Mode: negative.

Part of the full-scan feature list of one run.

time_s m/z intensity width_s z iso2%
695 277.214 7.1e0 2 - -
695 118.993 6.1e0 4 - -
696 791.468 9.1e0 6 - -
696 207.839 5.1e0 6 - -
696 102.952 2.9e1 6 - -
697 172.869 1.7e1 10 - -
697 485.278 1.0e1 4 - -
697 142.935 6.1e0 3 - -
697 100.936 6.5e1 101 - -
698 102.955 2.3e1 4 - -
700 265.155 2.7e1 4 - -
700 146.942 2.1e1 10 - -
700 485.288 1.8e1 6 - -
700 173.876 1.6e1 13 - -
701 125.933 3.6e1 25 - -
701 174.872 1.7e1 6 - -
701 113.930 1.4e1 3 - -
702 102.950 3.1e1 4 - -
702 162.984 1.4e1 9 - -
702 178.981 1.2e1 4 - -
702 136.893 1.1e1 4 - -
702 154.944 9.1e0 5 - -
702 791.478 9.1e0 6 - -
702 476.182 6.1e0 5 - -
703 700.323 6.1e0 4 - -
704 134.990 1.1e1 14 - -
704 135.902 7.1e0 4 - -
705 114.938 2.2e1 6 - -
705 198.864 8.1e0 2 - -
706 123.910 7.1e0 8 - -
707 173.879 1.8e1 6 - -
708 102.953 2.6e1 3 - -
708 174.872 1.6e1 5 - -
708 187.859 1.0e1 7 - -
708 654.351 5.1e0 4 - -
708 146.939 1.8e1 7 - -
709 102.949 3.0e1 8 - -
710 505.264 2.3e1 18 - -
710 206.979 2.2e1 8 - -
710 118.932 1.7e1 13 - -
